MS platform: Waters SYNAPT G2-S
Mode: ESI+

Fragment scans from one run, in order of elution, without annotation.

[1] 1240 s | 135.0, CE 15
<mz>88.8</mz>
<intensity>100</intensity>

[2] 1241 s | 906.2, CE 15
<mz>147.1 221.1 267.0 281.0 341.0 355.1 357.1 429.1 431.1 906.2</mz>
<intensity>43 65 33 61 100 72 33 89 23 29</intensity>

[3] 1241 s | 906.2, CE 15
<mz>207.0 221.1 267.0 281.0 341.0 342.0 355.1 356.1 429.1 906.2</mz>
<intensity>19 35 17 66 39 26 100 15 59 46</intensity>

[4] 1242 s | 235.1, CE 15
<mz>55.5 59.8 70.0 105.5 118.0 137.3 144.4 161.0 168.6 177.1</mz>
<intensity>68 62 63 100 69 59 63 59 59 67</intensity>

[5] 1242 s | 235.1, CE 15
<mz>65.6 97.8 105.5 114.5 138.9 157.0 170.9 179.1 192.1 231.3</mz>
<intensity>33 100 35 24 36 29 33 35 47 40</intensity>

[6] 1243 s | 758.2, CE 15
<mz>147.1 207.0 221.1 281.0 282.0 327.0 341.0 355.1 503.1 758.2</mz>
<intensity>19 20 25 100 26 18 38 31 23 35</intensity>

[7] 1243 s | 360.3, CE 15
<mz>91.1 92.1 102.1 222.5 268.3 269.0 269.3 279.1 329.5 360.3</mz>
<intensity>37 5 6 5 62 6 9 5 6 100</intensity>

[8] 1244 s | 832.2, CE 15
<mz>147.1 221.1 267.0 281.0 282.0 341.0 342.0 355.1 356.1 832.2</mz>
<intensity>17 36 33 70 29 30 17 100 50 18</intensity>

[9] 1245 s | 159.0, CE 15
<mz>131.0</mz>
<intensity>100</intensity>

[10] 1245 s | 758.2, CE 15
<mz>147.1 221.1 281.0 282.0 341.0 342.0 355.1 415.0 429.1 758.2</mz>
<intensity>19 33 100 23 43 17 24 14 13 14</intensity>

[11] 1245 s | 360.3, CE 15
<mz>91.1 125.1 150.1 152.1 268.3 269.3 279.1 353.1 360.2 360.3</mz>
<intensity>7 3 3 4 33 4 3 5 3 100</intensity>

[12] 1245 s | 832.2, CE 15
<mz>73.0 207.0 221.1 267.0 281.0 341.0 342.0 355.1 356.1 357.1</mz>
<intensity>19 38 63 37 100 42 21 100 30 31</intensity>

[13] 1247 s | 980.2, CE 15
<mz>207.0 221.1 281.0 282.0 341.0 355.1 356.1 429.1 429.1 980.2</mz>
<intensity>42 82 100 39 71 83 47 55 28 41</intensity>

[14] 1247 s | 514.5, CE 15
<mz>198.2 240.3 240.3 277.1 369.8 422.5 423.5 423.7 514.5 514.5</mz>
<intensity>10 35 12 10 9 32 11 13 100 30</intensity>

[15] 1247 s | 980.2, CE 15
<mz>221.1 281.0 282.0 341.0 355.1 356.1 429.1 429.1 503.1 980.2</mz>
<intensity>86 100 27 49 40 20 18 29 28 18</intensity>

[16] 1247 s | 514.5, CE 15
<mz>200.1 240.3 240.3 241.3 383.5 422.5 423.5 423.5 484.7 514.5</mz>
<intensity>5 22 6 6 4 48 8 6 4 100</intensity>

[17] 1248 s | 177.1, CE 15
<mz>53.2 60.5 67.7 73.3 82.0 86.2 115.6 142.9 159.0 168.8</mz>
<intensity>74 89 66 62 78 67 64 67 100 69</intensity>

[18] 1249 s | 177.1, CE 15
<mz>62.3 74.3 101.3 115.0 117.0 119.0 121.2 123.2 154.3 159.0</mz>
<intensity>49 38 58 43 100 49 96 51 53 57</intensity>

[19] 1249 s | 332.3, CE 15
<mz>91.1 122.7 138.9 149.4 159.0 203.9 219.0 240.3 241.3 332.3</mz>
<intensity>17 5 18 3 4 3 4 69 9 100</intensity>

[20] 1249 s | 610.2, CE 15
<mz>73.0 147.1 221.1 267.0 281.0 355.1 356.1 356.1 357.1 401.0</mz>
<intensity>16 20 50 93 38 100 41 25 31 24</intensity>

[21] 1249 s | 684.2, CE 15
<mz>147.1 207.0 221.1 267.0 281.0 341.0 355.1 429.1 430.1 684.2</mz>
<intensity>21 30 23 23 30 100 39 56 27 21</intensity>

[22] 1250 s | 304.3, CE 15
<mz>91.1 91.1 138.9 157.0 157.9 212.2 212.2 237.0 304.3 304.3</mz>
<intensity>17 10 8 7 8 8 19 13 100 20</intensity>

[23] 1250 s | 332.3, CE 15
<mz>91.1 92.1 139.0 181.0 219.0 240.3 241.3 261.1 332.3 332.3</mz>
<intensity>20 3 9 2 3 51 16 5 100 3</intensity>

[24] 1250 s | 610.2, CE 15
<mz>147.1 221.1 267.0 268.0 281.0 282.0 355.1 356.1 401.0 610.2</mz>
<intensity>30 40 76 27 67 19 100 37 26 21</intensity>

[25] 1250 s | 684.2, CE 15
<mz>207.0 221.1 267.0 281.0 341.0 342.0 355.1 429.1 430.1 684.2</mz>
<intensity>38 39 26 40 100 32 39 63 27 39</intensity>

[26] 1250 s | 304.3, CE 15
<mz>91.1 136.1 139.0 139.9 175.0 212.2 236.3 237.0 289.3 304.3</mz>
<intensity>33 13 12 12 12 25 14 25 17 100</intensity>

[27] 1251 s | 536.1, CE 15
<mz>147.1 148.1 187.9 265.0 281.0 282.0 283.0 327.0 339.0 415.0</mz>
<intensity>33 17 16 37 100 46 43 14 16 28</intensity>

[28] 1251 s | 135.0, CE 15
<mz>62.8 66.4 69.6 102.4 125.8</mz>
<intensity>55 94 94 45 100</intensity>

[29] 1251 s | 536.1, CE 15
<mz>147.1 265.0 281.0 282.0 282.0 283.0 327.0 341.0 415.0 438.0</mz>
<intensity>55 15 100 13 32 14 20 13 14 13</intensity>

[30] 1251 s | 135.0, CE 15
<mz>62.4 63.0 66.2</mz>
<intensity>100 33 36</intensity>
